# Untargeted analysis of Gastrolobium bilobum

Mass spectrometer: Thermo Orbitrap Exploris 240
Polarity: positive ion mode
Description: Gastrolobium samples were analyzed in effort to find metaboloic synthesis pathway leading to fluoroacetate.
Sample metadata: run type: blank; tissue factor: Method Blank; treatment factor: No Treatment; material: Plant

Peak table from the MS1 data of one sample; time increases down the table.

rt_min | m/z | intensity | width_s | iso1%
1.92 | 130.1589 | 2.1e5 | 15 | -
1.92 | 148.0968 | 1.2e5 | 10 | -
1.92 | 168.1230 | 8.3e4 | 7 | -
1.92 | 69.0447 | 1.7e6 | 0 | -
1.92 | 88.1120 | 8.4e5 | 4 | -
1.92 | 182.1903 | 8.2e5 | 14 | -
1.92 | 157.1528 | 8.6e4 | 2 | -
1.92 | 183.1855 | 6.1e4 | 7 | -
1.92 | 82.0525 | 6.9e5 | 2 | -
1.92 | 79.9897 | 2.4e5 | 3 | -
1.92 | 116.1263 | 1.1e5 | 10 | -
1.92 | 413.8846 | 6.5e4 | 1 | -
1.92 | 125.1072 | 5.9e4 | 3 | -
1.93 | 95.0603 | 1.1e6 | 1 | -
1.93 | 90.9766 | 5.1e5 | 1 | -
1.93 | 114.1276 | 1.1e5 | 5 | -
1.93 | 311.2193 | 7.6e4 | 3 | -
1.93 | 71.0622 | 7.1e4 | 1 | -
1.93 | 123.1144 | 7.1e4 | 2 | -
1.93 | 338.3417 | 5.8e4 | 1 | -
1.93 | 362.9264 | 1.4e6 | 3 | 5
1.93 | 173.0784 | 2.4e5 | 4 | -
1.93 | 187.1803 | 1.1e5 | 1 | -
1.93 | 126.1276 | 7.9e4 | 1 | -
1.93 | 770.8508 | 7.5e4 | 1 | -
1.93 | 206.1398 | 6.1e4 | 1 | -
1.93 | 253.6102 | 5.1e4 | 2 | -
1.93 | 69.0447 | 1.9e6 | 2 | 5
1.93 | 146.0811 | 1.3e5 | 6 | -
1.93 | 131.0814 | 8.3e4 | 1 | -
1.93 | 195.1104 | 7.6e4 | 4 | -
1.93 | 159.1685 | 5.4e4 | 1 | -
1.93 | 294.9389 | 1.3e6 | 4 | -
1.93 | 430.9137 | 1.3e6 | 3 | 10
1.93 | 113.1072 | 9.5e5 | 3 | -
1.93 | 634.8758 | 1.8e5 | 3 | -
1.93 | 140.0682 | 1.8e5 | 3 | -
1.93 | 702.8631 | 1.4e5 | 2 | -
1.93 | 55.0308 | 9.5e4 | 2 | -
1.93 | 201.1597 | 6.1e4 | 3 | -
1.93 | 158.1539 | 4.9e4 | 6 | -
1.94 | 95.0603 | 1.1e6 | 1 | -
1.94 | 498.9011 | 7.2e5 | 3 | 13
1.94 | 566.8883 | 4.1e5 | 3 | -
1.94 | 217.1045 | 2.6e5 | 2 | -
1.94 | 175.1885 | 2.1e5 | 6 | -
1.94 | 346.9525 | 1.0e5 | 2 | -
1.94 | 375.2503 | 9.0e4 | 3 | -
1.94 | 152.0705 | 6.4e4 | 1 | -
1.94 | 83.0603 | 1.7e6 | 3 | -
1.94 | 201.2407 | 9.9e4 | 8 | -
1.94 | 158.9640 | 7.6e5 | 10 | -
1.94 | 261.1307 | 1.1e5 | 3 | -
1.94 | 68.0107 | 8.5e4 | 1 | -
1.94 | 331.2087 | 7.9e4 | 1 | -
1.94 | 90.9766 | 9.7e5 | 1 | -
1.94 | 105.0422 | 4.1e5 | 3 | -
1.94 | 81.0311 | 3.2e5 | 2 | -
1.94 | 165.1313 | 2.8e5 | 2 | -
1.94 | 253.1089 | 2.4e5 | 2 | -
1.94 | 104.0705 | 1.9e5 | 2 | -
1.94 | 482.9268 | 7.5e4 | 1 | -
1.94 | 89.1153 | 7.2e4 | 4 | -
1.95 | 162.1125 | 1.6e5 | 2 | -
1.95 | 58.0651 | 1.3e5 | 2 | -
1.95 | 155.1542 | 1.3e5 | 12 | -
1.95 | 210.9778 | 8.3e4 | 2 | -
1.95 | 350.3265 | 5.1e4 | 1 | -
1.95 | 254.1073 | 1.3e5 | 4 | -
1.95 | 215.2562 | 9.2e4 | 7 | -
1.95 | 116.0705 | 6.6e4 | 1 | -
1.95 | 95.0603 | 1.1e6 | 1 | -
1.95 | 187.1804 | 7.4e4 | 1 | -
1.95 | 103.1310 | 5.0e5 | 9 | -
1.95 | 57.0528 | 8.7e4 | 3 | -
1.95 | 457.2772 | 8.5e4 | 4 | -
1.95 | 414.9397 | 7.8e4 | 2 | -
1.95 | 404.2065 | 6.8e4 | 3 | -
1.95 | 189.1021 | 4.6e4 | 4 | -
1.96 | 102.1295 | 1.3e5 | 3 | -
1.96 | 230.2478 | 4.4e4 | 13 | -
1.96 | 208.1272 | 8.7e4 | 3 | -
1.96 | 214.1802 | 6.1e4 | 3 | -
1.96 | 420.8847 | 8.9e4 | 4 | -
1.96 | 121.1051 | 6.7e4 | 3 | -
1.96 | 194.1386 | 4.4e4 | 2 | -
1.96 | 144.9821 | 6.8e5 | 16 | -
1.96 | 249.1346 | 6.8e4 | 6 | -
1.96 | 166.1020 | 5.6e4 | 1 | -
1.96 | 204.0890 | 5.4e4 | 4 | -
1.96 | 250.1778 | 5.0e4 | 1 | -
1.97 | 97.0396 | 2.1e5 | 20 | -
1.97 | 268.0957 | 8.3e4 | 1 | -
1.97 | 549.8593 | 7.2e4 | 3 | -
1.97 | 309.2271 | 5.3e4 | 4 | -
1.97 | 100.1120 | 1.8e6 | 9 | -
1.97 | 95.0603 | 1.1e6 | 1 | -
1.97 | 447.9039 | 5.6e4 | 4 | -
1.97 | 222.1127 | 4.5e4 | 1 | -
1.97 | 88.0756 | 1.4e6 | 1 | -
1.97 | 213.1135 | 9.4e4 | 2 | -
1.97 | 379.9163 | 8.0e4 | 4 | -
1.97 | 310.9126 | 7.3e4 | 2 | -
1.97 | 488.8720 | 6.9e4 | 3 | -
1.97 | 210.1337 | 3.9e4 | 1 | -
1.97 | 69.0447 | 1.6e6 | 1 | -
1.97 | 90.0913 | 2.4e5 | 22 | -
1.97 | 196.1543 | 6.6e4 | 2 | -
1.97 | 364.3421 | 5.4e4 | 4 | -
1.97 | 83.0603 | 1.7e6 | 2 | -
1.97 | 95.0603 | 1.2e6 | 1 | -
1.97 | 82.0525 | 6.7e5 | 1 | -
1.97 | 66.0338 | 4.4e5 | 1 | -
1.97 | 243.9416 | 1.3e5 | 7 | -
1.97 | 371.2985 | 4.6e4 | 4 | -
1.97 | 380.3369 | 4.4e4 | 2 | -
1.98 | 70.0651 | 1.9e6 | 0 | -
1.98 | 56.0495 | 1.8e6 | 2 | -
1.98 | 354.8945 | 4.0e4 | 2 | -
1.98 | 332.9157 | 3.9e4 | 3 | -
1.98 | 90.0549 | 3.7e4 | 2 | -
1.98 | 69.0447 | 1.5e6 | 1 | -
1.98 | 88.1120 | 8.4e5 | 2 | -
1.98 | 124.0868 | 8.0e5 | 2 | -
1.98 | 288.1930 | 5.5e4 | 1 | -
1.98 | 247.1664 | 4.9e4 | 6 | -
1.98 | 165.1313 | 4.5e4 | 1 | -
1.98 | 172.1332 | 4.5e4 | 3 | -
1.98 | 120.1018 | 6.4e5 | 2 | -
1.98 | 284.9100 | 7.0e4 | 5 | -
1.98 | 198.9566 | 6.6e4 | 2 | -
1.98 | 184.9855 | 4.9e4 | 1 | -
1.98 | 70.0651 | 1.7e6 | 1 | -
1.98 | 60.0444 | 7.9e5 | 2 | -
1.99 | 352.8974 | 9.2e4 | 4 | -
1.99 | 378.9002 | 5.9e4 | 5 | -
1.99 | 129.1022 | 5.0e4 | 4 | -
1.99 | 55.0417 | 8.9e5 | 1 | -
1.99 | 52.0182 | 5.2e4 | 11 | -
1.99 | 175.9542 | 6.0e4 | 6 | -
1.99 | 250.1777 | 4.3e4 | 3 | -
1.99 | 72.0444 | 3.9e4 | 2 | -
1.99 | 388.2550 | 6.4e4 | 3 | -
1.99 | 265.1863 | 4.7e4 | 6 | -
1.99 | 253.6105 | 3.8e4 | 2 | -
2.00 | 70.0651 | 1.6e6 | 1 | -
2.00 | 88.1120 | 7.8e5 | 1 | -
2.00 | 284.2068 | 4.7e4 | 3 | -
2.00 | 67.0417 | 2.1e6 | 1 | -
2.00 | 83.0603 | 1.6e6 | 2 | -
2.00 | 82.0525 | 6.3e5 | 2 | -
2.00 | 216.9227 | 1.8e5 | 7 | -
2.00 | 223.1666 | 1.3e5 | 2 | -
2.00 | 445.2334 | 4.5e4 | 2 | -
2.00 | 95.0603 | 1.1e6 | 5 | -
2.00 | 60.0638 | 6.2e5 | 1 | -
2.00 | 311.9290 | 6.5e4 | 6 | -
2.00 | 313.1771 | 7.5e4 | 9 | -
2.00 | 189.1134 | 5.9e4 | 10 | -
2.00 | 103.9555 | 3.8e4 | 2 | -
2.01 | 457.2767 | 4.1e4 | 5 | -
2.01 | 60.0444 | 6.9e5 | 2 | -
2.01 | 145.9855 | 4.4e4 | 3 | -
2.01 | 56.0496 | 1.4e6 | 1 | -
2.01 | 88.0758 | 1.2e6 | 1 | -
2.01 | 75.1026 | 6.5e4 | 1 | -
2.01 | 273.2537 | 4.4e4 | 11 | -
2.01 | 101.0709 | 4.4e4 | 10 | -
2.02 | 118.0863 | 1.1e6 | 1 | -
2.02 | 218.9198 | 7.7e4 | 1 | -
2.02 | 275.2774 | 4.4e4 | 8 | -
2.02 | 93.0447 | 4.1e4 | 4 | -
2.02 | 66.0338 | 4.4e5 | 1 | -
2.02 | 178.1226 | 4.7e4 | 6 | -
2.02 | 348.2141 | 4.0e4 | 1 | -
2.02 | 60.0637 | 6.3e5 | 1 | -
2.02 | 264.9283 | 4.6e4 | 7 | -
2.02 | 194.1387 | 4.4e4 | 11 | -
2.02 | 131.1542 | 4.1e5 | 2 | 9
2.02 | 75.0553 | 1.0e5 | 18 | -
2.03 | 319.1665 | 5.0e4 | 4 | -
2.03 | 242.2227 | 1.2e5 | 2 | -
2.03 | 251.1854 | 4.1e4 | 5 | -
2.03 | 80.0369 | 1.5e6 | 3 | 7
2.03 | 83.0603 | 1.5e6 | 1 | -
2.03 | 55.0417 | 1.1e6 | 3 | -
2.03 | 120.1018 | 4.3e5 | 6 | -
2.03 | 157.1699 | 1.5e5 | 2 | -
2.03 | 481.8722 | 9.5e4 | 10 | -
2.03 | 188.1291 | 4.0e4 | 3 | -
2.04 | 208.1080 | 7.5e4 | 30 | -
2.04 | 344.2278 | 6.7e4 | 3 | -
2.04 | 102.1296 | 4.6e4 | 4 | -
2.04 | 356.9094 | 4.5e4 | 3 | -
2.04 | 353.8689 | 4.1e4 | 2 | -
2.04 | 393.3390 | 4.0e4 | 2 | -
2.04 | 58.0651 | 6.9e4 | 2 | -
2.04 | 403.8561 | 3.8e4 | 2 | -
2.04 | 83.0603 | 1.6e6 | 1 | -
2.05 | 56.0495 | 1.7e6 | 1 | -
